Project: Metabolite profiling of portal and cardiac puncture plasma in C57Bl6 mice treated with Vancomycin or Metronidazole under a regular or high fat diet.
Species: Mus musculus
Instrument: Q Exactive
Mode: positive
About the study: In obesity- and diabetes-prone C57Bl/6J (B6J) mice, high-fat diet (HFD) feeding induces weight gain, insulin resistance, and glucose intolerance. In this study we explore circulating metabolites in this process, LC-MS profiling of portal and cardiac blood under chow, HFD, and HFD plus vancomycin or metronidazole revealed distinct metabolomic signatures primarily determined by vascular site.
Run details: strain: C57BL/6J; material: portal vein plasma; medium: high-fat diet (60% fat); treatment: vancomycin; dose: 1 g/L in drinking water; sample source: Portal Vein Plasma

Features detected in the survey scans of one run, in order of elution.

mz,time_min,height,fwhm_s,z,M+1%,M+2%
478.194,2.06,3.9e5,8,1,33,-
364.267,2.07,2.1e5,13,-,-,-
347.204,2.08,1.9e5,8,-,-,-
206.101,2.10,4.0e5,20,-,-,-
250.986,2.11,2.7e5,16,-,-,-
86.096,2.12,4.3e5,7,-,-,-
171.064,2.12,3.2e5,20,-,-,-
231.115,2.14,6.1e5,165,-,-,-
144.981,2.14,4.4e5,1,-,-,-
319.173,2.16,1.9e5,8,-,-,-
624.442,2.19,2.7e5,5,1,38,-
334.220,2.22,2.6e5,10,-,-,-
269.173,2.23,8.5e5,12,1,18,-
189.075,2.23,2.1e5,7,-,-,-
289.162,2.24,1.1e6,9,1,14,-
520.345,2.24,2.3e5,17,-,-,-
333.188,2.25,1.2e6,6,1,20,-
253.142,2.25,5.7e5,9,1,20,-
306.189,2.25,3.8e5,11,-,-,-
350.215,2.25,3.0e5,6,-,-,-
86.096,2.26,5.1e5,2,-,-,-
146.980,2.26,2.8e5,2,-,-,-
371.121,2.26,4.2e5,4,-,-,-
313.160,2.27,2.5e6,5,1,17,-
81.069,2.27,3.2e5,2,-,-,-
329.133,2.27,1.8e5,3,-,-,-
327.177,2.28,2.3e5,12,-,-,-
336.235,2.28,2.3e6,5,1,19,-
372.125,2.28,1.5e6,7,1,19,4
253.118,2.29,1.1e6,5,1,13,-
389.151,2.29,2.3e5,5,-,-,-
220.117,2.29,3.0e6,14,1,10,-
137.059,2.29,2.3e6,1,-,-,-
226.106,2.29,4.2e5,12,-,-,-
149.059,2.30,6.6e5,7,-,-,-
181.085,2.30,5.5e5,3,-,-,-
93.069,2.30,2.2e5,3,-,-,-
234.132,2.30,2.0e6,3,1,9,-
159.064,2.30,1.9e6,2,1,7,-
141.054,2.30,8.1e5,2,-,-,-
127.075,2.30,5.3e5,3,-,-,-
105.069,2.30,4.0e5,5,-,-,-
380.334,2.30,2.6e5,2,1,37,-
111.043,2.30,2.5e5,2,-,-,-
79.054,2.30,2.3e5,3,-,-,-
182.117,2.30,2.0e5,3,-,-,-
315.178,2.30,1.9e5,8,-,-,-
333.142,2.30,2.7e6,5,-,-,-
315.132,2.30,8.8e5,3,1,22,-
113.059,2.30,5.8e5,3,-,-,-
81.069,2.30,5.7e5,3,-,-,-
299.144,2.30,5.5e5,3,1,19,-
135.080,2.30,5.3e5,3,-,-,-
459.256,2.30,4.3e5,2,-,-,-
150.091,2.30,4.2e5,3,-,-,-
441.245,2.30,4.2e5,2,-,-,-
163.074,2.30,4.2e5,5,-,-,-
344.094,2.30,3.7e5,2,-,-,-
109.064,2.30,3.4e5,2,-,-,-
119.085,2.30,3.3e5,3,-,-,-
249.151,2.30,3.2e5,6,-,-,-
341.193,2.30,2.8e5,3,-,-,-
205.121,2.30,2.4e5,3,-,-,-
445.240,2.30,2.4e5,4,-,-,-
138.062,2.30,2.1e5,3,-,-,-
442.249,2.30,2.0e5,1,-,-,-
391.147,2.30,1.9e5,3,-,-,-
373.137,2.30,1.9e5,2,-,-,-
172.169,2.30,1.8e5,2,-,-,-
155.106,2.31,2.3e6,2,1,9,-
211.168,2.31,2.0e6,2,1,13,-
225.111,2.31,2.0e6,3,1,13,18
137.095,2.31,9.7e5,3,-,-,-
256.225,2.31,9.1e5,2,1,18,-
95.085,2.31,8.8e5,4,1,11,-
190.143,2.31,6.1e5,3,-,-,-
258.205,2.31,2.8e5,2,-,-,-
256.189,2.31,2.4e5,2,-,-,-
237.147,2.31,2.2e5,2,-,-,-
444.292,2.31,2.0e5,1,-,-,-
360.161,2.31,1.9e5,2,-,-,-
173.116,2.31,3.0e6,3,1,11,-
141.090,2.31,2.9e6,5,1,6,-
193.158,2.31,1.4e6,2,1,12,-
87.080,2.31,1.2e6,3,-,-,-
105.090,2.31,1.1e6,3,-,-,-
261.131,2.31,1.0e6,3,1,14,-
559.171,2.31,1.0e6,2,1,28,-
175.147,2.31,7.5e5,2,1,16,-
197.153,2.31,5.3e5,2,-,-,-
109.101,2.31,4.1e5,2,-,-,-
303.178,2.31,3.9e5,3,-,-,-
540.231,2.31,2.8e5,2,1,46,-
358.109,2.31,2.8e5,2,-,-,-
205.142,2.31,2.2e5,2,-,-,-
111.080,2.31,2.2e5,3,-,-,-
386.140,2.31,2.1e5,2,-,-,-
229.179,2.31,1.9e5,1,-,-,-
152.070,2.31,1.8e5,3,-,-,-
285.129,2.32,2.6e6,3,1,12,-
273.252,2.32,1.1e6,2,1,14,-
166.085,2.32,7.0e5,2,-,-,-
209.116,2.32,7.0e5,4,1,13,-
246.058,2.32,6.2e5,2,-,-,-
278.158,2.32,5.4e5,3,-,-,-
167.106,2.32,4.8e5,4,1,12,-
377.168,2.32,4.4e5,3,1,24,-
363.217,2.32,3.5e5,10,1,16,-
217.161,2.32,3.4e5,4,-,-,-
452.391,2.32,3.3e5,3,-,-,-
179.142,2.32,3.1e5,2,-,-,-
466.408,2.32,2.9e5,1,-,-,-
300.287,2.32,2.6e5,2,-,-,-
250.176,2.32,2.5e5,2,-,-,-
394.223,2.32,2.4e5,3,-,-,-
161.132,2.32,2.1e5,2,-,-,-
345.142,2.32,1.9e5,3,-,-,-
248.148,2.32,2.7e6,6,-,-,-
153.090,2.32,2.5e6,2,1,12,-
308.204,2.32,1.7e6,6,1,20,-
224.184,2.32,7.1e5,3,-,-,-
200.164,2.32,5.8e5,2,-,-,-
346.146,2.32,5.8e5,2,-,-,-
131.106,2.32,5.1e5,3,-,-,-
144.981,2.32,4.9e5,2,-,-,-
253.103,2.32,4.2e5,3,-,-,-
438.376,2.32,3.9e5,3,1,25,-
191.127,2.32,3.0e5,30,-,-,-
331.209,2.32,2.9e5,3,-,-,-
279.091,2.32,2.7e5,2,-,-,-
73.064,2.32,2.4e5,3,-,-,-
224.090,2.32,2.0e5,3,-,-,-
232.125,2.33,1.0e6,7,-,-,-
334.145,2.33,5.1e5,5,1,9,-
184.096,2.33,1.9e5,2,-,-,-
177.090,2.33,2.6e6,6,1,12,-
159.101,2.33,5.4e5,4,-,-,-
212.163,2.33,5.2e5,2,-,-,-
253.053,2.33,3.4e5,3,-,-,-
241.106,2.33,2.1e5,3,-,-,-
230.174,2.34,5.6e5,3,-,-,-
232.068,2.34,3.8e5,3,-,-,-
370.059,2.34,2.5e5,3,-,-,-
252.215,2.34,2.1e5,3,-,-,-
276.179,2.34,2.4e6,6,1,15,-
149.095,2.34,4.0e5,6,-,-,-
249.031,2.34,5.5e5,2,-,-,-
424.360,2.34,4.8e5,3,-,-,-
249.132,2.34,2.2e5,7,-,-,-
139.075,2.35,1.3e6,4,1,10,-
210.111,2.35,4.4e5,4,-,-,-
342.064,2.35,4.2e5,4,1,16,-
186.148,2.35,2.9e5,10,-,-,-
274.076,2.36,2.3e6,6,1,8,-
191.106,2.36,9.9e5,4,1,15,-
102.091,2.36,4.5e5,4,-,-,-
74.096,2.37,1.0e6,55,-,-,-
242.210,2.37,6.7e5,3,1,15,-
198.148,2.37,4.8e5,6,1,15,-
216.158,2.38,1.2e6,7,-,-,-
302.230,2.38,1.0e6,4,1,18,-
217.056,2.38,6.8e5,9,1,6,-
203.077,2.38,5.4e5,7,-,-,-
174.050,2.38,6.3e5,8,-,-,-
361.137,2.38,2.2e6,7,1,21,-
128.045,2.38,3.5e5,7,-,-,-
212.091,2.38,2.4e5,9,-,-,-
305.157,2.39,2.9e5,11,1,20,-
171.148,2.39,3.0e6,2,-,-,-
149.026,2.39,4.3e5,8,-,-,-
219.173,2.40,3.1e5,12,1,16,-
172.132,2.41,5.7e5,9,-,-,-
184.132,2.42,6.9e5,8,-,-,-
219.021,2.42,4.4e5,4,1,14,-
224.127,2.42,1.8e5,7,-,-,-
288.215,2.42,1.5e6,5,1,15,-
270.204,2.42,2.6e5,5,-,-,-
137.070,2.43,3.5e5,5,-,-,-
202.143,2.44,9.1e5,10,-,-,-
286.210,2.45,2.5e5,18,-,-,-
165.090,2.46,2.7e5,19,-,-,-
391.281,2.47,3.5e5,12,-,-,-
426.318,2.47,3.1e5,7,-,-,-
683.128,2.47,2.4e5,7,-,-,-
214.143,2.47,1.9e5,34,-,-,-
274.199,2.48,1.6e6,8,1,15,-
256.189,2.48,3.9e5,8,-,-,-
682.121,2.48,2.9e5,9,-,-,-
216.195,2.50,1.4e6,6,1,14,-
390.135,2.51,3.1e5,12,-,-,-
156.101,2.51,1.1e6,18,-,-,-
235.168,2.51,9.8e5,15,-,-,-
170.117,2.51,9.6e5,10,1,10,-
372.125,2.51,7.6e5,13,-,-,-
711.064,2.51,4.3e5,54,-,-,-
133.105,2.51,1.9e5,16,-,-,-
463.853,2.52,1.9e5,11,-,-,-
132.101,2.52,2.7e6,16,-,-,-
332.252,2.52,6.4e5,18,-,-,-
128.106,2.52,3.1e5,22,-,-,-
